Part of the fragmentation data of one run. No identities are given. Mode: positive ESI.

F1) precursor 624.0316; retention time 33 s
over 25%: [622.0289]
up to 25%: [540.0046, 477.9875, 558.0136]

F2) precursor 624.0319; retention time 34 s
over 25%: [622.0287]
up to 25%: [540.0041, 477.9879, 558.0152]

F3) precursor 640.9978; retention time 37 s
over 25%: [602.0224, 603.0255]
up to 25%: [582.0457, 458.0886, 478.8851, 313.2031, 484.3422, 393.9861, 440.4111, 157.0829, 523.0170, 512.8882, 404.8029, 430.8484]

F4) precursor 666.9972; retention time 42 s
over 25%: [622.0258]
up to 25%: [623.0272, 540.0010, 477.9853, 622.1308, 624.0277, 602.0315, 558.0142]

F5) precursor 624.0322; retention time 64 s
over 25%: [622.0287]
up to 25%: [540.0048, 477.9872, 558.0141, 393.9687]

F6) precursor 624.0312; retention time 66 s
over 25%: [622.0285]
up to 25%: [540.0038, 477.9873, 558.0145, 393.9687, 475.9918]

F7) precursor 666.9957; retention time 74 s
over 25%: [622.0269, 623.0265]
up to 25%: [540.0041, 558.0212, 602.0102, 624.0280, 622.7628, 393.9636, 413.9698, 625.0318, 455.9825, 391.0327, 527.5685, 202.9406]

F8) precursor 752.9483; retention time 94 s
over 25%: [129.1014, 120.0789, 711.9203, 729.9380, 731.9427, 621.3040, 622.0302, 540.0026, 173.1262, 457.9825, 244.0945, 142.0663, 249.1214, 110.0694]

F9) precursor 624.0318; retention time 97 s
over 25%: [622.0290]
up to 25%: [540.0048, 477.9884, 558.0152, 393.9693, 475.9921]

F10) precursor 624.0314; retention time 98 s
over 25%: [622.0294]
up to 25%: [540.0048, 477.9881, 558.0148]

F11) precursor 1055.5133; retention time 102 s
over 25%: [129.1015, 120.0796, 215.1011, 243.1352, 187.1073, 136.0741, 226.1149, 240.1284]
up to 25%: [258.1078, 443.2179, 261.1577, 701.3082, 110.0692, 129.0629]

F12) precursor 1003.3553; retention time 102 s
over 25%: [120.0801, 129.1016, 823.5097, 716.9415, 259.1056, 716.4407, 824.0074]
up to 25%: [216.0965, 277.1197, 356.1447, 687.9376, 824.5045, 173.1267, 187.0719]

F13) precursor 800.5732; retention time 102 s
over 25%: [159.0911, 120.0807, 129.1012, 136.0740, 130.0634, 110.0709, 183.1481, 171.1108, 280.1611, 173.1261, 260.1378]
up to 25%: [181.0968, 651.3156, 213.0870]

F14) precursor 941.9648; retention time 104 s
over 25%: [120.0808, 129.1016, 216.0963, 259.1054, 824.0062, 286.1399]
up to 25%: [215.1396, 630.4158, 716.4409, 716.9408, 121.0835, 242.1484, 823.5083, 824.5124]

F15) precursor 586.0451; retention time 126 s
over 25%: [558.0127, 586.0462]
up to 25%: [559.0147, 494.0015, 102.0696, 185.9509, 352.0199, 209.7563, 356.9525, 435.9844, 464.3516, 305.8283, 527.3041, 268.9813]

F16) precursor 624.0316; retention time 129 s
over 25%: [622.0286]
up to 25%: [540.0043, 477.9868, 558.0146]

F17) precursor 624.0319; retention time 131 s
over 25%: [622.0287]
up to 25%: [540.0053, 477.9875, 558.0152, 393.9691]

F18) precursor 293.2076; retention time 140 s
over 25%: [117.9598, 115.9636, 133.9716, 247.9663]
up to 25%: [113.9626, 149.9443, 184.9305, 126.1511, 138.0954, 211.9432, 161.0718, 229.9563, 185.1333, 201.1582]

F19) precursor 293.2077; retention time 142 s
over 25%: [115.9627, 117.9603]
up to 25%: [211.9427, 119.9558, 133.9678, 115.9845, 233.8960, 149.0252, 201.0001, 218.8787, 118.9612, 250.2073, 103.0581, 137.0090]

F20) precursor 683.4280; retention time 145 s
over 25%: [683.4323]
up to 25%: [597.3207, 348.3672, 152.0567, 166.0953, 352.1879, 588.9293, 214.9441, 280.9521, 324.1644, 486.0287, 681.4564, 147.1216, 207.0990]

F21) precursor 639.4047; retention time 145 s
over 25%: [639.4052]
up to 25%: [484.7499, 492.3639, 356.1494, 247.2042, 251.0979, 333.1442, 340.1063, 312.9679, 124.0877, 324.1715, 637.8844, 315.1237, 185.0170]

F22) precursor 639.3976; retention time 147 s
over 25%: [639.4018]
up to 25%: [335.1193, 365.1296, 327.2226, 222.0432, 477.1035, 143.0000, 361.1815, 386.2484, 476.1444, 133.9375, 156.0717, 425.8544, 124.9982]

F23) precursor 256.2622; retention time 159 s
over 25%: [256.2616, 115.9643, 117.9578, 192.8715, 215.8904, 158.9770, 210.8820]
up to 25%: [176.9812, 254.1885, 117.0601, 200.2003, 226.1426, 113.1343, 98.9607]

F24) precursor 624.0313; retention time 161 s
over 25%: [622.0286]
up to 25%: [540.0042, 477.9876, 558.0157, 393.9685, 475.9909, 455.9857]

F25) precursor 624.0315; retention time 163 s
over 25%: [622.0276]
up to 25%: [540.0035, 477.9870, 558.0132]

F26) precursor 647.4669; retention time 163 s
over 25%: [647.4663]
up to 25%: [351.2487, 643.9896, 611.3023, 331.8549, 317.3076, 226.9503, 467.0018, 565.0843, 152.0442, 361.1743, 241.0729, 506.6588, 124.9992]

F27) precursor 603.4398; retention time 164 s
over 25%: [603.4398]
up to 25%: [301.1418, 601.1745, 121.0984, 581.8952, 416.6855, 560.3627, 418.2410, 296.8420, 157.0799, 138.0527, 349.2343, 405.8581, 184.8859]

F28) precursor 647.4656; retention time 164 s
over 25%: [647.4663]
up to 25%: [230.0867, 369.2797, 259.2441, 351.2692, 458.2659, 645.4543, 384.1049, 287.0743, 519.0135, 378.9528, 327.2300, 158.9615, 289.9712]

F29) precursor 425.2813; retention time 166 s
over 25%: [425.2818]
up to 25%: [185.0085, 185.9251, 165.0198, 423.2509, 141.0909, 133.0643, 382.8270, 139.0372, 157.9976, 259.1985, 344.8009, 215.0357, 296.1976]

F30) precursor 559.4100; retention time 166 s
over 25%: [559.4128, 301.2074]
up to 25%: [302.2103, 240.2697, 533.6500, 384.2089, 232.0711, 395.9232, 101.0692, 163.1103, 286.3026, 426.5243, 159.1239, 153.0129]

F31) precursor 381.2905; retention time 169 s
over 25%: [338.3354, 214.2517, 153.1228, 254.2456, 100.0282, 303.3037, 307.9763, 321.3031, 229.9370, 107.0848, 163.0104, 381.2888, 149.1312, 123.1160]

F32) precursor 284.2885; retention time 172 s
over 25%: [284.2903, 192.8707, 134.0939, 238.8709, 228.8893, 115.9601, 233.8952, 194.8645]
up to 25%: [251.9036, 126.9651, 215.8851, 203.8568, 210.8826, 135.0985]

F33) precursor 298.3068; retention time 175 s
over 25%: [298.3069]
up to 25%: [117.9749, 119.0808, 117.9578, 128.1042, 97.0981, 228.8931, 143.9692, 172.1658, 49.9453, 257.2400, 190.0181, 100.0842, 222.9536]

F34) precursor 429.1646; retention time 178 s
over 25%: [416.1562, 415.1419, 131.9662, 207.0110, 200.9965, 273.1594, 284.8116, 205.0266, 312.8787, 185.1055, 327.1763, 184.0307, 161.9908, 187.0143]

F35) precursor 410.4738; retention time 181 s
over 25%: [410.4759]
up to 25%: [271.2122, 258.1036, 203.0223, 193.1171, 114.0912, 184.9920, 132.1017, 340.1906, 194.1322, 128.9609, 158.1079, 185.0434, 227.1119]

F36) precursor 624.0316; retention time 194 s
over 25%: [622.0284]
up to 25%: [540.0048, 477.9874, 558.0138, 475.9926, 455.9869, 393.9702, 331.9521]

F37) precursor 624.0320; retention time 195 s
over 25%: [622.0288]
up to 25%: [540.0052, 477.9873, 558.0148, 393.9703, 475.9924, 455.9860]

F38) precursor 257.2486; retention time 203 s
over 25%: [115.9648, 210.8819, 192.8739]
up to 25%: [194.8701, 215.8901, 230.8709, 233.8997, 133.9729, 246.9112, 228.8933, 232.8673, 176.8548, 220.8596, 202.8689]

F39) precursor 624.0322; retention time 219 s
over 25%: [622.0292]
up to 25%: [540.0049, 477.9872, 558.0139, 393.9701]

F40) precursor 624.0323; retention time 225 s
over 25%: [622.0289]
up to 25%: [540.0050, 477.9880, 558.0150, 393.9701]

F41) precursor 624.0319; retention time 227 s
over 25%: [622.0289]
up to 25%: [540.0052, 477.9881, 558.0156, 393.9705, 475.9922]

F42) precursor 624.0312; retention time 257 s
over 25%: [622.0287]
up to 25%: [540.0046, 477.9879, 558.0134]

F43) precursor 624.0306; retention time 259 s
over 25%: [622.0286]
up to 25%: [540.0035, 477.9871, 558.0146]

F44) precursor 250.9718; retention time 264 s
over 25%: [115.9597, 133.9692]
up to 25%: [116.9607, 152.9457, 201.8645, 150.9775, 155.9788, 204.8907, 244.7847, 111.9681, 167.9180, 111.0467, 177.0077, 94.9331]

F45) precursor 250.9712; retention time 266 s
over 25%: [115.9582, 133.9706]
up to 25%: [113.9628, 115.9834, 131.9743, 179.0020, 93.0772, 114.9833, 184.9672, 128.9631, 193.9693, 122.9191, 192.8994, 199.9024]

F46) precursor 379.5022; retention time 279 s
over 25%: [115.9582, 133.9700, 222.9004, 265.9545, 355.1903, 113.9625, 204.8909]
up to 25%: [159.9718, 199.0068, 309.9452, 229.9473, 331.9548, 116.9612, 247.9317]

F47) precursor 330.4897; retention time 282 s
over 25%: [226.8917, 190.8717, 208.8804, 172.8620, 200.8672, 218.8647, 246.8628, 202.8688]
up to 25%: [156.8631, 219.8743, 203.8759, 236.8756, 191.8765, 204.8670]

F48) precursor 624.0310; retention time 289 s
over 25%: [622.0291]
up to 25%: [540.0040, 477.9874, 558.0140, 393.9691, 475.9912]

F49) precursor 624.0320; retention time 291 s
over 25%: [622.0289]
up to 25%: [540.0037, 477.9870, 558.0135, 393.9690]

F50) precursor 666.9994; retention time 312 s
over 25%: [622.0262]
up to 25%: [623.0316, 540.0022, 602.0069, 353.9579, 558.0006, 624.0212, 475.9983]

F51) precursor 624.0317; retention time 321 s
over 25%: [622.0287]
up to 25%: [540.0046, 477.9868, 558.0140, 475.9917]

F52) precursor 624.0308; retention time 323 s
over 25%: [622.0287]
up to 25%: [540.0044, 477.9878, 558.0146, 393.9696]

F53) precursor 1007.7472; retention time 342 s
over 25%: [120.0799, 129.1018, 216.0975, 259.1079, 102.0548, 823.5059]
up to 25%: [187.0703, 356.1426, 716.4373, 716.9440, 242.1496, 841.3891, 277.1182, 364.1504]

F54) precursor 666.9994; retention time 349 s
over 25%: [622.0266]
up to 25%: [623.0321, 540.0001, 292.0683, 624.0403, 393.8724, 305.1232, 564.0087, 466.1698, 475.9933, 331.9482, 352.9535, 110.0749, 461.1407]

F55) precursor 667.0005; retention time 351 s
over 25%: [622.0257]
up to 25%: [540.0026, 623.0279, 602.0171, 624.0263, 388.9095, 240.1422, 475.9888, 136.0799, 179.1432, 558.0198, 196.1404, 540.9896, 269.8427]

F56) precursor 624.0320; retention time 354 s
over 25%: [622.0290]
up to 25%: [540.0043, 477.9875, 558.0146]

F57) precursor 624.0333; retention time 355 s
over 25%: [622.0294]
up to 25%: [540.0053, 477.9882, 558.0154, 393.9703, 475.9924]

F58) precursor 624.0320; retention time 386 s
over 25%: [622.0289]
up to 25%: [540.0048, 477.9874, 558.0140, 393.9694, 475.9924]

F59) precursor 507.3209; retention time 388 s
over 25%: [507.3220]
up to 25%: [301.1326, 88.0878, 139.0155, 384.8074, 464.9244, 186.0815, 354.7920, 345.7263, 233.0765, 229.0458, 130.9997, 169.0471, 134.0615]

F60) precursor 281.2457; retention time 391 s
over 25%: [149.0231]
up to 25%: [150.0273, 121.0289, 151.0265, 200.8661, 241.8801, 207.8814, 121.0996, 189.8724, 217.8652, 227.2202, 218.8673, 107.0928, 148.1238]

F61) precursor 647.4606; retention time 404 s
over 25%: [647.4631]
up to 25%: [108.9984, 519.9764, 98.9619, 237.9519, 473.9745, 158.9633, 347.1891, 318.1273, 327.2205, 322.2318, 366.7271, 603.5039, 428.9617]

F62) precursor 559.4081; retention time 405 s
over 25%: [559.4095]
up to 25%: [149.8498, 303.1371, 282.9384, 215.8842, 97.0667, 219.9835, 437.7000, 308.8534, 309.0141, 322.2491, 209.0839, 200.8966, 264.0494]

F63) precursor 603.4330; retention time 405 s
over 25%: [603.4333]
up to 25%: [115.0739, 309.2238, 294.9013, 302.1412, 422.9183, 183.9567, 502.6624, 335.1100, 411.1307, 127.9984, 459.6557, 500.6723, 152.0036]

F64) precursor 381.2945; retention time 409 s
over 25%: [214.2517, 135.1144, 338.3405, 321.3090, 381.2955, 336.1861]
up to 25%: [215.2520, 153.0207, 379.2981, 198.1824, 268.7811, 142.1274, 151.1235, 379.3435]

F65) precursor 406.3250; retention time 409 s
over 25%: [360.3175, 406.3245, 361.3203]
up to 25%: [184.0715, 196.8945, 295.8803, 189.0146, 291.1332, 247.2092, 131.0007, 293.0799, 352.2644, 224.9268, 341.3043]

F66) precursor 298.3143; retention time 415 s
over 25%: [298.3139]
up to 25%: [233.8993, 115.9648, 210.8865, 117.9605, 215.8891, 238.1322, 157.1068, 216.1495, 121.1051, 201.2088, 246.9140, 262.0506, 105.0711]

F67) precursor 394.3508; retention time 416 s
over 25%: [394.3513]
up to 25%: [134.0987, 135.1018, 322.2595, 170.9958, 98.9663, 150.9806, 179.0130, 209.0923, 231.0542, 323.2640, 322.2934, 231.1207, 193.0434]

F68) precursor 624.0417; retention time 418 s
over 25%: [622.0391]
up to 25%: [540.0138, 477.9959, 558.0259, 475.9991, 455.9921]

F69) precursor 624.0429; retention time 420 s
over 25%: [622.0401]
up to 25%: [540.0150, 477.9965, 558.0242, 476.0010]

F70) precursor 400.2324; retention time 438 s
over 25%: [115.9633, 117.9588, 373.9664, 375.9609, 247.9318, 116.9718, 393.9691]
up to 25%: [126.9666, 331.9534, 265.9421, 248.9138, 333.9525, 131.9746, 289.9405]

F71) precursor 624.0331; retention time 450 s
over 25%: [622.0288]
up to 25%: [540.0052, 477.9892, 558.0147, 393.9694, 475.9918, 455.9879]

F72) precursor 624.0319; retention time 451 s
over 25%: [622.0286]
up to 25%: [540.0050, 477.9890, 558.0143, 455.9856, 393.9688]

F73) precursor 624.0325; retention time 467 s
over 25%: [622.0289]
up to 25%: [540.0046, 477.9873, 393.9699, 558.0153, 475.9922]

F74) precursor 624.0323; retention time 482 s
over 25%: [622.0289]
up to 25%: [540.0042, 477.9875, 393.9691, 558.0144, 475.9919]

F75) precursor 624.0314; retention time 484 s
over 25%: [622.0292]
up to 25%: [540.0045, 477.9878, 558.0153, 393.9700]

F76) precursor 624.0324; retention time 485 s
over 25%: [622.0290]
up to 25%: [540.0048, 477.9875, 558.0148, 393.9696]

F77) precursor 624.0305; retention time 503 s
over 25%: [622.0284]
up to 25%: [540.0039, 477.9872, 558.0141, 393.9679]

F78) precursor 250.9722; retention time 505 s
over 25%: [115.9590, 133.9694]
up to 25%: [113.9647, 133.9939, 209.9490, 116.9595, 148.9134, 133.8812, 221.9327, 193.0319, 149.8999, 148.0753, 212.9783, 214.0181]

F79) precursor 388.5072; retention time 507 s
over 25%: [115.9583, 373.9609]
up to 25%: [274.9366, 247.9337, 229.9190, 133.9678, 212.8265, 253.0353, 229.8764, 313.9447, 369.7968, 224.0520, 201.8616, 98.9113]

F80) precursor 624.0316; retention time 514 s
over 25%: [622.0287]
up to 25%: [540.0041, 477.9880, 558.0135]

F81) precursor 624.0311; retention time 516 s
over 25%: [622.0290]
up to 25%: [540.0046, 477.9875, 558.0137]

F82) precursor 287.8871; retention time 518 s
over 25%: [190.8718, 172.8614, 226.8926, 208.8812]
up to 25%: [128.8698, 207.8774, 246.8659, 201.8649, 113.9621, 177.8641, 171.8606, 215.9035, 162.8965, 132.9787]

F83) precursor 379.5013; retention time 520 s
over 25%: [115.9585, 133.9677]
up to 25%: [335.1632, 247.9294, 331.2098, 197.0235, 316.9832, 332.9385, 331.9482, 373.9627, 246.9148, 271.9317, 116.9590, 202.0240]

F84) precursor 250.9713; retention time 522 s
over 25%: [115.9589, 133.9706]
up to 25%: [113.9636, 203.9384, 219.9176, 231.9605, 185.9317, 202.8681, 127.9749, 192.0774, 175.8986, 213.9162, 71.8874, 128.8938]

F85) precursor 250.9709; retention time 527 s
over 25%: [115.9593, 133.9677]
up to 25%: [166.9209, 116.9576, 245.8897, 141.9786, 113.9630, 166.1129, 186.9114, 186.9821, 95.9603, 126.9715, 167.9126, 177.9182]

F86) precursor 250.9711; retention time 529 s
over 25%: [115.9587, 133.9682]
up to 25%: [113.9631, 201.8611, 116.9598, 184.9670, 160.9883, 166.8953, 117.9629, 135.9684, 153.0016, 180.9484, 151.9805, 208.8933]

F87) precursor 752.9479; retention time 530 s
over 25%: [729.9285, 477.9811, 622.0281, 711.9237, 602.0180, 520.0139, 540.0082, 731.9192, 730.9368]
up to 25%: [728.9789, 709.9373, 694.9675, 689.9304, 426.9787]

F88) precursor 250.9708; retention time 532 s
over 25%: [115.9587, 133.9694]
up to 25%: [113.9626, 116.9621, 164.9034, 206.9871, 151.9829, 131.9972, 197.8754, 198.9282, 92.9429, 100.0015, 159.9710, 140.9478]

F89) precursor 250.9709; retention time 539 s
over 25%: [115.9583]
up to 25%: [133.9696, 184.9627, 45.0204, 113.9647, 186.9034, 198.9267, 168.0246, 184.9978, 79.0235, 158.9720, 177.9132, 160.9102, 163.9298]

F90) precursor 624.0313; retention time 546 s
over 25%: [622.0285]
up to 25%: [540.0043, 477.9874, 558.0145, 393.9698, 475.9915]

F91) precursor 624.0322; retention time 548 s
over 25%: [622.0285]
up to 25%: [540.0042, 477.9879, 558.0134]

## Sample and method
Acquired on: maXis
Sample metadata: method: aqueous extract, maXis; run type: blank
Data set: Human dataset
